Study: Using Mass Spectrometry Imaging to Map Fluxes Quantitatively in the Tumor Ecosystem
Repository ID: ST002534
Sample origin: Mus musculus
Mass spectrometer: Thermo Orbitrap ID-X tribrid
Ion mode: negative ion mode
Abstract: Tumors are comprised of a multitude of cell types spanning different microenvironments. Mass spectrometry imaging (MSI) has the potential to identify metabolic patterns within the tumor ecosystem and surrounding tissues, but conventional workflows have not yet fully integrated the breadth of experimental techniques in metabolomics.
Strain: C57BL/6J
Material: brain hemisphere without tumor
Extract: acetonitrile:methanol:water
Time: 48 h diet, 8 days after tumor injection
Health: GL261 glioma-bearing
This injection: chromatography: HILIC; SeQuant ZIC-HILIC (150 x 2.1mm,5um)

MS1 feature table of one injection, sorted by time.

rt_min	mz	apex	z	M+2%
1.77	288.779	5.1e3	-	-
1.77	151.040	4.3e3	-	-
1.77	105.936	3.9e3	-	-
1.77	68.996	3.2e3	-	-
1.77	585.353	2.2e3	-	-
1.77	297.153	2.2e3	-	-
1.77	168.050	2.0e3	-	-
1.77	91.040	1.7e3	-	-
1.77	409.236	1.7e3	-	-
1.77	483.321	1.7e3	-	-
1.77	503.290	1.6e3	-	-
1.80	83.024	2.1e4	-	-
1.80	452.279	9.7e3	1	-
1.80	559.336	8.0e3	1	-
1.80	133.992	6.5e3	-	-
1.80	129.056	5.1e3	-	-
1.80	455.289	4.2e3	-	-
1.80	145.050	4.1e3	-	-
1.80	117.055	4.1e3	-	-
1.80	436.284	4.0e3	-	-
1.80	157.051	4.0e3	-	-
1.80	103.004	3.3e3	-	-
1.80	241.996	3.3e3	-	-
1.80	127.076	2.5e3	-	-
1.80	339.200	2.3e3	-	-
1.80	111.020	1.9e3	-	-
1.83	147.066	1.3e4	-	-
1.83	187.098	9.7e3	-	-
1.83	159.030	7.1e3	-	-
1.83	469.101	6.2e3	-	-
1.83	161.082	5.1e3	-	-
1.83	125.024	3.8e3	-	-
1.83	189.077	3.2e3	-	-
1.83	175.061	3.1e3	-	-
1.83	79.957	2.9e3	-	-
1.83	127.040	2.7e3	-	-
1.83	183.066	1.8e3	-	-
1.83	201.113	1.7e3	-	-
1.86	471.262	2.8e4	-	-
1.86	205.035	2.4e4	-	-
1.86	71.014	2.4e4	-	-
1.86	469.744	2.3e4	2	-
1.86	121.039	2.0e4	-	-
1.86	481.750	1.7e4	-	-
1.86	101.999	1.5e4	-	-
1.86	101.943	1.4e4	-	-
1.86	173.495	1.4e4	-	-
1.86	131.035	1.3e4	-	-
1.86	221.030	1.3e4	-	-
1.86	481.247	1.3e4	-	-
1.86	75.009	1.2e4	-	-
1.86	187.109	1.1e4	-	-
1.86	101.942	1.1e4	-	-
1.86	87.045	1.0e4	-	-
1.86	101.998	9.7e3	-	-
1.86	73.029	9.2e3	-	-
1.86	89.015	8.9e3	-	-
1.86	486.770	8.5e3	2	-
1.86	125.036	8.2e3	-	-
1.86	141.019	8.1e3	-	-
1.86	173.082	7.8e3	-	-
1.86	189.113	7.6e3	-	-
1.86	102.055	7.1e3	-	-
1.86	270.813	6.1e3	-	-
1.86	175.025	5.7e3	-	-
1.86	113.036	5.6e3	-	-
1.86	203.092	5.6e3	-	-
1.86	102.054	5.6e3	-	-
1.86	133.050	5.4e3	-	-
1.86	113.024	5.3e3	-	-
1.86	83.014	4.5e3	-	-
1.86	137.035	4.4e3	-	-
1.86	173.045	4.2e3	-	-
1.86	71.013	3.9e3	-	-
1.86	161.046	3.8e3	-	-
1.86	217.108	3.7e3	-	-
1.86	199.170	3.7e3	-	-
1.86	143.071	3.7e3	-	-
1.86	129.092	3.3e3	-	-
1.86	154.087	3.2e3	-	-
1.86	173.009	3.1e3	-	-
1.86	157.087	3.1e3	-	-
1.86	177.040	2.6e3	-	-
1.86	187.061	2.5e3	-	-
1.86	175.097	2.2e3	-	-
1.86	124.040	1.9e3	-	-
1.89	189.004	1.4e4	-	-
1.89	166.018	1.3e4	-	-
1.89	117.019	1.0e4	-	-
1.89	161.009	1.0e4	-	-
1.89	163.025	8.8e3	-	-
1.89	130.051	6.4e3	-	-
1.89	78.967	5.2e3	-	-
1.89	250.073	3.8e3	-	-
1.89	168.023	3.5e3	-	-
1.89	722.687	3.5e3	-	-
1.89	135.030	2.9e3	-	-
1.89	74.024	2.4e3	-	-
1.92	168.025	3.1e4	-	-
1.92	281.099	2.0e4	-	-
1.92	167.021	5.2e3	-	-
1.92	248.080	2.0e3	-	-
1.95	191.055	1.5e4	-	-
1.95	107.053	1.0e4	-	-
1.95	189.048	6.0e3	-	-
1.95	106.050	3.3e3	-	-
1.98	235.954	5.1e3	-	-
1.98	218.099	4.2e3	-	-
2.02	88.041	1.4e4	-	-
2.02	766.533	1.9e3	-	-
2.02	322.077	1.9e3	-	-
2.02	339.927	1.8e3	-	-
2.05	92.040	6.6e3	-	-
2.05	92.056	4.0e3	-	-
2.05	92.012	3.4e3	-	-
2.05	143.107	2.3e3	-	-
2.05	91.980	1.9e3	-	-
2.08	92.038	7.4e3	-	-
2.08	193.058	5.7e3	-	-
2.08	224.023	5.1e3	-	-
2.08	186.046	5.0e3	-	-
2.08	258.922	4.5e3	-	-
2.08	91.770	2.4e3	-	-
2.08	89.028	2.3e3	-	-
2.08	291.996	1.9e3	-	-
2.08	319.132	1.6e3	-	-
2.11	189.056	2.8e4	-	-
2.11	187.042	1.6e4	-	-
2.11	181.050	1.2e4	-	-
2.11	111.020	9.5e3	-	-
2.11	191.062	9.4e3	-	-
2.11	188.045	9.2e3	-	-
2.11	92.042	7.8e3	-	-
2.11	92.039	7.3e3	-	-
2.11	92.041	6.1e3	-	-
2.11	118.031	4.6e3	-	-
2.11	93.035	3.4e3	-	-
2.11	483.762	2.7e3	-	-
2.11	89.031	2.7e3	-	-
2.11	187.049	2.6e3	-	-
2.11	92.046	2.3e3	-	-
2.11	195.066	2.0e3	-	-
2.11	92.050	1.8e3	-	-
2.11	92.299	1.7e3	-	-
2.11	89.018	1.7e3	-	-
2.14	189.049	1.5e4	-	-
2.14	173.496	1.1e4	-	-
2.14	92.040	7.8e3	-	-
2.14	482.257	7.4e3	-	-
2.14	190.059	7.3e3	-	-
2.14	93.039	5.9e3	-	-
2.14	93.041	4.6e3	-	-
2.14	270.976	4.0e3	-	-
2.14	92.013	3.7e3	-	-
2.14	188.052	3.6e3	-	-
2.14	274.986	2.8e3	-	-
2.14	92.088	2.3e3	-	-
2.14	92.055	1.8e3	-	-
2.14	351.963	1.8e3	-	-
2.17	273.986	1.2e4	-	-
2.17	114.030	7.2e3	-	-
2.17	135.045	6.4e3	-	-
2.17	78.967	4.0e3	-	-
2.17	74.024	3.7e3	-	-
2.17	272.989	3.2e3	-	-
2.17	118.031	2.8e3	-	-
2.17	92.043	2.8e3	-	-
2.17	92.015	2.5e3	-	-
2.17	196.008	2.5e3	-	-
2.17	89.028	2.4e3	-	-
2.17	92.001	2.1e3	-	-
2.17	723.358	1.7e3	-	-
2.20	111.020	3.3e4	1	16
2.20	134.047	2.1e4	-	-
2.20	173.494	9.7e3	-	-
2.20	154.947	9.1e3	-	-
2.20	152.002	6.7e3	-	-
2.20	115.033	6.6e3	-	-
2.20	77.970	6.2e3	-	-
2.20	291.997	3.4e3	-	-
2.20	79.957	3.3e3	-	-
2.20	163.040	3.2e3	-	-
2.20	325.185	3.1e3	-	-
2.20	709.021	2.6e3	-	-
2.20	178.018	2.3e3	-	-
2.20	272.983	2.3e3	-	-
2.23	130.931	5.1e3	-	-
2.23	119.050	1.9e3	-	-
2.26	172.958	1.3e4	-	-
2.26	227.033	6.9e3	-	-
2.26	119.035	5.1e3	-	-
2.26	114.030	3.6e3	-	-
2.26	204.068	2.0e3	-	-
2.26	87.045	2.0e3	-	-
2.26	226.029	1.9e3	-	-
2.29	152.002	2.4e4	-	-
2.29	191.020	1.1e4	-	-
2.29	258.921	7.1e3	-	-
2.29	99.009	6.0e3	-	-
2.29	175.025	4.2e3	-	-
